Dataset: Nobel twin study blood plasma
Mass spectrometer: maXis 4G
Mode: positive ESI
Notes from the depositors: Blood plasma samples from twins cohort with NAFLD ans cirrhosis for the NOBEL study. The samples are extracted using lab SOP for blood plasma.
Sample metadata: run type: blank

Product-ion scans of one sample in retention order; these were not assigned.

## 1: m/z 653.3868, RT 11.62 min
Peak m/z     Rel. Int.
653.3806     100
342.7749     16
651.5861     13
301.9872     12
315.1353     12
233.0330     11
118.0855     11
119.9561     11
426.1089     11
219.0654     11

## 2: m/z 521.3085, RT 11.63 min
Peak m/z     Rel. Int.
521.3152     100
184.8892     18
268.1554     13
305.1606     12
256.1580     12
191.1433     11
75.0374      11
121.1075     11
435.4710     11
518.7303     10

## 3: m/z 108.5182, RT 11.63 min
Peak m/z     Rel. Int.
97.0107      100
98.0126      68
88.0042      51
100.0118     39
79.9995      23
106.0142     23
79.0553      14

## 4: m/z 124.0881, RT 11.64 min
Peak m/z     Rel. Int.
124.0862     100
115.9654     11
81.9967      8
113.9340     8
83.0595      8
81.0703      6
122.0840     6
116.9272     5

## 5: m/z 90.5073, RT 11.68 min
Peak m/z     Rel. Int.
88.0042      100
79.0002      28
89.0046      26
84.0004      19
78.0518      18
76.9342      14

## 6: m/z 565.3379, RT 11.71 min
Peak m/z     Rel. Int.
565.3317     100
282.2772     16
310.3086     12
157.1342     12
175.1301     11
470.7546     11
534.6533     11
271.1563     11
235.1601     11
99.0459      10

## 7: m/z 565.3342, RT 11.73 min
Peak m/z     Rel. Int.
565.3343     100
208.1019     8
384.7527     8
184.0692     8
477.6996     8
136.1220     7
328.8947     7
541.7870     7
284.2885     7
291.2662     7

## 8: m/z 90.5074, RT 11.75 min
Peak m/z     Rel. Int.
78.9990      100
88.0125      91

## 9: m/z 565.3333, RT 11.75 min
Peak m/z     Rel. Int.
565.3340     100
282.2811     20
395.1009     8
367.1055     7
354.1979     7
562.4003     7
80.9455      7
111.0759     7
341.1526     7
140.0645     7

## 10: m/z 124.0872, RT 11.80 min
Peak m/z     Rel. Int.
124.0885     100
116.9713     23
115.9657     11
102.9583     5
120.9751     5

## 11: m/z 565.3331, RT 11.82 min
Peak m/z     Rel. Int.
565.3376     100
155.1049     7
311.3033     6
149.1340     6
283.2689     6
107.0829     6
153.0523     6
97.1004      5
544.9984     5
112.0715     5

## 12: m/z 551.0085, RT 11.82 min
Peak m/z     Rel. Int.
527.9916     100
537.0002     77
133.9827     30
538.4960     30
538.0033     26
471.9892     25
528.5154     23
239.0962     21
526.9935     20
528.9970     20

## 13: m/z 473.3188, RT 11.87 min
Peak m/z     Rel. Int.
361.1958     100
473.3184     85
305.1300     70
249.0670     59
417.2581     48
362.1951     36
137.0085     11
363.1967     10
471.3604     8
173.0338     8

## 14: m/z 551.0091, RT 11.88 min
Peak m/z     Rel. Int.
536.9983     100
528.9968     40
527.9913     39
115.9641     23
537.9937     18
537.4916     18
528.4955     17
539.5029     13
117.9601     13
95.0110      12

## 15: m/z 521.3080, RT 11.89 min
Peak m/z     Rel. Int.
521.3098     100
455.7406     12
502.4573     11
193.0893     10
281.3007     10
301.8646     9
240.8604     9
454.6996     9
372.7252     8
298.0884     8

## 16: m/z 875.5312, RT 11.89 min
Peak m/z     Rel. Int.
259.1711     100
219.1045     89
163.0368     53
184.0755     52
260.1755     26
541.2666     21
261.1802     19
220.1047     18
491.3960     15
745.3980     12

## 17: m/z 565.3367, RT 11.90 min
Peak m/z     Rel. Int.
565.3351     100
310.3131     12
341.3069     12
293.1637     8
163.0575     7
208.0004     6
209.0997     6
284.2888     6
352.7097     6
480.6661     6

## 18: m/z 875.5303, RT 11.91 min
Peak m/z     Rel. Int.
259.1704     100
219.1015     74
184.0692     17
203.1018     12
163.0391     11
204.1095     11
763.4277     11
764.4155     9
221.1163     9
239.0995     8

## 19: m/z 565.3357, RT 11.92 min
Peak m/z     Rel. Int.
565.3340     100
325.1565     6
227.1277     6
311.0192     6
562.4429     6
113.0984     5
462.8531     5
327.3393     5
548.5344     5
111.0391     5

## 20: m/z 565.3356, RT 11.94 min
Peak m/z     Rel. Int.
565.3333     100
546.7578     9
377.1622     6
154.0486     6
311.3143     6
183.0609     6
212.0977     6
322.1371     6
467.6775     6
547.5605     6

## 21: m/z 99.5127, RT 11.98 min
Peak m/z     Rel. Int.
97.0103      100
88.0045      37
98.0074      35
79.0010      20
89.0028      18
89.1060      10
83.9968      6
91.0062      4

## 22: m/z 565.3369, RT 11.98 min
Peak m/z     Rel. Int.
565.3367     100
282.2789     10
311.3085     9
457.0955     8
193.1226     7
203.9863     6
284.2903     6
181.0183     6
243.2355     6
90.9788      5

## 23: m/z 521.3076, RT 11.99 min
Peak m/z     Rel. Int.
521.3099     100
291.1222     17
249.2095     15
197.0783     15
348.1885     14
403.2425     14
363.1491     13
476.3969     12
133.0994     12
405.7243     12

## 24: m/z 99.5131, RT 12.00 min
Peak m/z     Rel. Int.
88.0045      100
97.0104      86
98.0068      55
89.0017      21
79.0005      14
81.0934      8
97.1185      6
76.9333      5

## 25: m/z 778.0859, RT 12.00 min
Peak m/z     Rel. Int.
693.9946     100
184.0749     57
736.0356     39
694.9821     20
449.9635     20
778.0887     19
541.9645     18
429.9542     17
561.9811     15
737.0406     14

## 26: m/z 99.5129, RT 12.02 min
Peak m/z     Rel. Int.
97.0100      100
88.0047      22
89.0037      21
98.0091      13
78.9994      11
91.0443      5
91.0047      4

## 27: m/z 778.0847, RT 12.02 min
Peak m/z     Rel. Int.
693.9913     100
736.0398     42
184.0748     14
694.9969     14
245.0091     10
737.0337     8
521.9650     8
315.9447     7
137.0991     7
561.9597     7

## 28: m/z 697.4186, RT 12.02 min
Peak m/z     Rel. Int.
697.4102     100
339.1815     17
141.0877     17
138.0492     16
371.7821     16
630.5897     16
261.7934     15
380.8022     14
654.6329     14
186.0391     13

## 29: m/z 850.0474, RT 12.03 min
Peak m/z     Rel. Int.
807.9989     100
809.0070     19
850.0502     14
675.9775     5
245.9393     5

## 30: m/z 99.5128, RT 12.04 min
Peak m/z     Rel. Int.
97.0102      100
88.0038      69
98.0062      67
78.9972      26
89.0038      10

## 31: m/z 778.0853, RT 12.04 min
Peak m/z     Rel. Int.
693.9933     100
736.0419     24
184.0736     19
561.9696     13
541.9717     8
429.9498     7
449.9631     6
193.1186     5
694.9915     5
124.0464     5

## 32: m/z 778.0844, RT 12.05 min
Peak m/z     Rel. Int.
693.9911     100
736.0358     36
184.0746     36
694.9957     23
778.0856     23
185.0743     10
737.0350     10
774.6681     9
243.9432     8
775.6431     6

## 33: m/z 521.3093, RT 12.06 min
Peak m/z     Rel. Int.
521.3052     100
155.0710     20
455.7332     17
300.0533     13
115.0739     12
299.0677     12
115.0359     12
397.8803     11
195.1406     11
481.2935     11

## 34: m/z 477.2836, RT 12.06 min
Peak m/z     Rel. Int.
477.2793     100
307.1156     13
82.9419      12
86.0947      11
381.3384     11
318.8941     10
157.0809     10
199.9905     9
475.2887     9
152.0729     8

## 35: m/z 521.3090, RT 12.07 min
Peak m/z     Rel. Int.
521.3093     100
223.0083     10
507.3853     10
217.1004     9
139.0053     8
151.1492     7
418.8735     7
459.2903     7
236.8213     7
225.0288     7

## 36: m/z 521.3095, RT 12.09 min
Peak m/z     Rel. Int.
521.3071     100
281.9091     11
405.9811     10
184.8933     9
403.1288     9
474.9250     8
142.1218     8
230.0025     8
437.9582     8
123.0379     7

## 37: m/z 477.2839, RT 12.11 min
Peak m/z     Rel. Int.
477.2825     100
475.2944     22
398.1551     16
371.8046     15
188.9942     13
307.1066     12
211.8887     11
363.1949     10
141.0226     10
263.1294     9

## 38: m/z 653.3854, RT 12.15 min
Peak m/z     Rel. Int.
653.3846     100
137.0094     10
392.2969     8
325.1570     6
623.3721     6
650.4099     6
271.9168     6
97.0706      5
139.1170     5
177.1338     5

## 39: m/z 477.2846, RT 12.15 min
Peak m/z     Rel. Int.
477.2807     100
308.1158     24
396.7509     16
123.0435     15
93.0301      13
123.1180     13
117.9535     13
435.3091     13
252.9078     13
441.4133     12

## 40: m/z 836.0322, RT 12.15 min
Peak m/z     Rel. Int.
836.0363     100
808.0064     39
207.0317     26
652.5909     24
448.1621     23
87.0484      20
730.8261     18
205.1230     18
184.0752     18
698.4559     17

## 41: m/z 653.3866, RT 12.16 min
Peak m/z     Rel. Int.
653.3917     100
320.7740     14
140.0753     14
498.2976     10
85.0999      10
290.1628     10
109.1015     9
346.2167     9
123.0315     9
279.2318     7

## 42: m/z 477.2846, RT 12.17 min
Peak m/z     Rel. Int.
477.2789     100
196.9724     17
429.1236     17
129.0950     16
411.8185     16
475.3356     16
205.1152     15
164.9793     14
80.9497      13
109.1036     12

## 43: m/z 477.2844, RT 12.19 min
Peak m/z     Rel. Int.
477.2816     100
475.3971     26
251.0452     20
207.1280     19
219.9081     18
99.0447      16
184.8957     16
125.1310     16
148.9315     16
133.9732     15

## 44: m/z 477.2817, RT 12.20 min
Peak m/z     Rel. Int.
477.2849     100
425.4010     13
221.1091     12
251.0470     11
475.2686     11
314.0900     10
191.0021     10
182.8718     10
267.1638     10
475.3400     10

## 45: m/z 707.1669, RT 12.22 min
Peak m/z     Rel. Int.
707.1655     100
223.9339     37
579.9861     33
225.0595     30
622.0475     29
226.0426     28
205.1196     27
151.0457     26
200.0014     22
240.0365     21

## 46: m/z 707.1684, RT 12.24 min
Peak m/z     Rel. Int.
707.1714     100
579.9793     37
190.9030     18
622.0326     14
286.0103     12
506.3882     11
285.0079     10
299.0594     10
286.8585     9
664.0678     9

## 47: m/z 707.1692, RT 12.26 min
Peak m/z     Rel. Int.
707.1685     100
579.9765     12
299.0634     6
207.0330     6
149.0440     6
664.0845     6
223.9363     5
361.0237     5
371.1028     4
416.0561     4

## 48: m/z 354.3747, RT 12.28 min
Peak m/z     Rel. Int.
354.3779     100
284.2920     15
331.9384     11
199.9637     11
239.0859     10
315.8415     10
213.0016     9
338.2786     9
115.0428     8
205.0365     8

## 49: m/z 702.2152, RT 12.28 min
Peak m/z     Rel. Int.
371.1007     100
223.0659     54
445.1230     53
355.0697     49
225.0435     39
429.0877     38
281.0518     38
359.0302     38
285.0089     36
372.1056     34

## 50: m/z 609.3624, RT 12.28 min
Peak m/z     Rel. Int.
609.3619     100
115.0766     10
249.0458     7
419.0220     6
607.5805     6
147.1162     5
237.1080     5
180.8760     5
175.1123     5
198.0091     5

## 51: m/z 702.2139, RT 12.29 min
Peak m/z     Rel. Int.
355.0720     100
371.1030     81
299.0625     61
281.0502     54
445.1200     46
429.0902     45
285.0134     44
579.9809     44
267.0008     37
223.0640     35

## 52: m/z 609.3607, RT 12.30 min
Peak m/z     Rel. Int.
609.3636     100
211.1712     10
123.0402     8
289.1604     7
378.2152     7
439.3447     7
95.0342      6
155.0337     6
206.0268     6
136.1256     6

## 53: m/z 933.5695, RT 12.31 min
Peak m/z     Rel. Int.
163.1104     100
709.3192     52
377.1973     48
321.1356     43
765.3831     40
766.3943     40
803.4477     38
709.2726     35
620.2902     29
488.2061     28

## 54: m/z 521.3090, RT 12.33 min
Peak m/z     Rel. Int.
521.3107     100
207.0419     11
502.3546     10
299.0620     9
359.1534     6
292.1284     6
357.9095     6
501.3445     6
180.9180     6
439.1895     6

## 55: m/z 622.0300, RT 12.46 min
Peak m/z     Rel. Int.
622.0281     100
540.0084     12
269.9360     7
393.9716     6
228.9111     5
477.9829     4
415.9710     4
288.9344     4
455.9867     4
290.9231     4

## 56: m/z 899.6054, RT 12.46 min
Peak m/z     Rel. Int.
219.1753     100
899.6010     46
220.1798     16
203.1435     7

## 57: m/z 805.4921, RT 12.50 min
Peak m/z     Rel. Int.
184.0737     100
801.6547     15
185.0741     12
391.3046     10
415.1709     10
177.1162     10
124.9974     9
163.1128     9
101.0579     8
471.2412     8

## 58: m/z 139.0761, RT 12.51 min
Peak m/z     Rel. Int.
139.0769     100
98.0974      11
116.9718     8
80.9467      7
97.0630      7

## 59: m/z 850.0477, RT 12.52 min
Peak m/z     Rel. Int.
808.0016     100
809.0042     21
850.0536     18
675.9716     6
245.9365     5

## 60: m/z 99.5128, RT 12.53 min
Peak m/z     Rel. Int.
97.0101      100
88.0053      94
98.0078      36
89.0020      25
78.9989      20
76.9339      9
79.9966      8
84.9970      7

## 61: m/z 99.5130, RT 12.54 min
Peak m/z     Rel. Int.
97.0108      100
88.0056      66
89.0046      14
98.0073      13
83.9968      8
92.9998      4

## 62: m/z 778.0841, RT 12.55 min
Peak m/z     Rel. Int.
693.9907     100
736.0349     25
184.0731     21
694.9943     11
243.9410     8
246.9194     8
449.9591     8
778.0867     7
317.9329     6
561.9703     5

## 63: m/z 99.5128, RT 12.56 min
Peak m/z     Rel. Int.
97.0098      100
88.0046      34
98.0072      14

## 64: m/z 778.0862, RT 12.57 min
Peak m/z     Rel. Int.
693.9952     100
736.0406     23
694.9913     17
561.9760     14
778.0764     14
337.9447     11
737.0404     10
184.0763     9
774.6279     9
246.9174     8

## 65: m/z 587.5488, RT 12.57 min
Peak m/z     Rel. Int.
587.5554     100
384.7715     11
322.9319     11
97.1057      10
538.2661     9
179.1121     9
283.1559     9
165.1628     9
371.1408     9
571.4114     9

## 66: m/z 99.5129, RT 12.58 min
Peak m/z     Rel. Int.
97.0100      100
88.0054      25
79.0009      15
98.0035      10
84.9480      7
89.0002      7
90.0013      6

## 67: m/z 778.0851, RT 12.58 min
Peak m/z     Rel. Int.
693.9938     100
694.9994     28
736.0468     22
184.0758     19
778.0761     13
297.9262     7
429.9400     7
226.9128     6
317.9413     6
561.9775     6

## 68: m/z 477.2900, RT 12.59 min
Peak m/z     Rel. Int.
477.2879     100
253.0411     62
365.1676     45
309.1053     18
366.1674     13
421.2274     11
422.2390     9
80.9482      9
271.0513     9
263.1003     9

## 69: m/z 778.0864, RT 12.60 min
Peak m/z     Rel. Int.
693.9919     100
694.9962     33
736.0413     27
184.0736     14
737.0389     9
778.0828     9
449.9500     8
561.9637     8
692.6630     7
317.9245     7

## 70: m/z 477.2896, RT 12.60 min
Peak m/z     Rel. Int.
365.1681     100
253.0442     49
421.2287     37
366.1775     26
422.2353     25
153.0105     21
309.1145     18
91.0557      16
107.0867     15
151.1534     15

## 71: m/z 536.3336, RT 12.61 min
Peak m/z     Rel. Int.
282.2822     100
253.0432     92
365.1696     70
309.1026     43
283.2820     38
421.2359     34
310.1105     30
477.2921     30
223.0612     28
299.3015     22

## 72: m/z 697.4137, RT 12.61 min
Peak m/z     Rel. Int.
697.4116     100
190.8999     15
210.9965     14
186.0607     11
611.0220     11
82.9457      11
193.0262     10
195.0733     10
353.1652     10
216.0788     10

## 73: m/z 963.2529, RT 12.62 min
Peak m/z     Rel. Int.
429.0879     100
239.0968     74
299.0654     72
225.0439     71
359.0282     62
149.0449     61
355.0648     60
285.0072     50
504.1043     46
301.0569     40

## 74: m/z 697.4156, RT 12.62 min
Peak m/z     Rel. Int.
697.4083     100
365.1958     17
235.9000     13
291.0854     11
405.3322     10
207.0703     10
438.7636     10
282.2751     9
461.3372     9
162.9055     9

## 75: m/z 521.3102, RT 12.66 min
Peak m/z     Rel. Int.
521.3100     100
223.0547     10
237.1069     4
497.8499     4
417.2963     4
202.0102     4
476.4030     4
190.9041     4
353.1291     4
297.0942     4

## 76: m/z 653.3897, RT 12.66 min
Peak m/z     Rel. Int.
653.3891     100
190.8980     11
132.1042     8
184.8950     6
309.2180     6
455.3182     6
140.0420     6
153.0587     6
485.8163     6
331.9463     5

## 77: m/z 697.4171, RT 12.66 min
Peak m/z     Rel. Int.
697.4166     100
268.7129     10
502.6109     9
695.3438     9
151.0263     8
185.1500     8
190.9051     8
105.0665     7
210.9939     7
282.2843     7

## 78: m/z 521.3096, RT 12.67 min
Peak m/z     Rel. Int.
521.3079     100
299.0621     6
190.9058     4
477.7728     4
290.8280     4
175.1111     4
300.0656     4
211.0176     3
208.9208     3
224.0709     3

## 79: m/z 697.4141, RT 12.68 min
Peak m/z     Rel. Int.
697.4114     100
209.0137     14
190.9027     14
227.0213     11
441.3107     11
311.2855     10
312.7967     10
101.0626     10
234.1386     9
547.4398     9

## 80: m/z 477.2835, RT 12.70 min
Peak m/z     Rel. Int.
477.2835     100
121.0141     14
475.3988     11
153.0021     7
421.2329     6
475.3177     6
361.3212     6
146.9405     6
191.1122     6
196.0719     6

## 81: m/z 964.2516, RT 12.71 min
Peak m/z     Rel. Int.
299.0609     100
429.0899     97
359.0276     80
239.0949     78
503.1084     78
355.0760     74
225.0436     71
149.0451     53
300.0627     45
360.0312     40

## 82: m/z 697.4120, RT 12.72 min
Peak m/z     Rel. Int.
697.4127     100
190.9038     12
284.8130     9
195.9983     7
281.1251     7
179.1063     7
203.0212     7
90.9759      7
191.0072     7
404.7457     7

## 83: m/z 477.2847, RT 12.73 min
Peak m/z     Rel. Int.
477.2828     100
365.1585     8
363.1712     8
147.0051     7
308.0760     7
431.4160     7
101.0592     7
233.1913     6
373.7986     6
111.0800     6

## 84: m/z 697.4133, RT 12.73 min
Peak m/z     Rel. Int.
697.4174     100
227.0910     21
508.2976     17
676.4755     16
217.0844     12
282.2943     12
565.5611     12
83.0472      11
401.2346     11
223.1769     10

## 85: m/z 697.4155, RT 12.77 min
Peak m/z     Rel. Int.
697.4109     100
190.9028     27
191.8990     13
651.4128     10
252.9838     9
229.0049     9
215.0188     8
636.5621     8
233.1532     8
340.1186     8

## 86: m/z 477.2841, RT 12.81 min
Peak m/z     Rel. Int.
477.2851     100
251.0508     28
363.1696     23
307.1095     17
419.2297     10
198.1875     9
382.1887     8
364.3015     6
253.0425     6
475.4007     6

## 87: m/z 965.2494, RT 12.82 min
Peak m/z     Rel. Int.
429.0904     100
299.0623     89
355.0706     73
225.0434     60
167.0563     56
359.0298     56
239.0979     53
281.0473     48
503.1106     47
149.0443     46

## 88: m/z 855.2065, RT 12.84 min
Peak m/z     Rel. Int.
855.2098     100
809.0107     45
184.0742     33
810.0024     16
360.0268     14
372.1047     14
446.1245     9
808.0127     9
245.9490     8
851.0778     8

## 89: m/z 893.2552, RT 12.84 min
Peak m/z     Rel. Int.
355.0700     100
356.0787     55
299.0618     42
359.0300     37
371.1047     34
285.0124     28
281.0521     27
357.0641     27
445.1175     25
372.1034     22

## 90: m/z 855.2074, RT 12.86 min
Peak m/z     Rel. Int.
855.2043     100
809.0063     45
184.0716     30
371.1006     29
808.0109     22
447.1025     16
358.0719     15
285.0247     13
355.0689     13
267.0014     12

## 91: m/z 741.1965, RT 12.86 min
Peak m/z     Rel. Int.
299.0623     100
359.0281     45
504.1166     38
167.0565     29
281.0542     29
503.1071     26
239.0951     25
355.0716     24
225.0433     23
149.0474     22

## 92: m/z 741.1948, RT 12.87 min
Peak m/z     Rel. Int.
299.0629     100
503.1060     27
359.0314     26
281.0500     23
429.0904     21
167.0556     20
300.0627     19
355.0725     18
149.0449     17
415.0407     16

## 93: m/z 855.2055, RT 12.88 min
Peak m/z     Rel. Int.
809.0008     100
855.2121     81
355.0724     34
184.0705     26
810.0093     21
445.1219     21
245.9373     18
373.1049     15
300.0655     14
807.9993     14

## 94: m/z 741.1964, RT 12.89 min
Peak m/z     Rel. Int.
299.0631     100
300.0634     37
359.0265     32
503.1083     28
355.0722     25
281.0533     23
239.0951     18
429.0850     16
301.0614     16
225.0419     13

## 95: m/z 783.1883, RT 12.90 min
Peak m/z     Rel. Int.
781.1906     100
184.0733     79
783.1907     75
694.9881     10
124.9980     8
301.0553     6
194.9967     5
267.0018     5
551.2719     5

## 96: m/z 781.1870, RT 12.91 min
Peak m/z     Rel. Int.
693.9885     100
781.1912     87
736.0399     20
694.9930     19
225.9325     11
184.0746     11
356.0752     10
371.1016     8
225.0401     7
281.0497     7

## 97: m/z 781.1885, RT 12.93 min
Peak m/z     Rel. Int.
693.9918     100
781.1882     64
736.0385     29
778.0858     12
694.9974     11
243.9373     10
371.1014     9
317.9370     8
299.0746     8
246.9203     6

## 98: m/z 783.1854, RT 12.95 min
Peak m/z     Rel. Int.
184.0732     100
781.2030     11
695.0002     7
783.1899     7
284.8159     6
264.2731     6
185.0818     5
342.7872     5
222.9201     5
694.0007     5

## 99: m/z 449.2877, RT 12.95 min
Peak m/z     Rel. Int.
449.2914     100
361.0422     22
139.1527     19
123.0420     18
419.8055     16
82.9476      16
337.1806     16
101.0611     15
430.0922     15
226.0094     14

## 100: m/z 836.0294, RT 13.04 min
Peak m/z     Rel. Int.
836.0314     100
807.9919     33
319.9416     30
403.9492     23
497.1060     23
99.0435      22
613.3978     21
111.1161     21
179.0360     21
238.1217     21
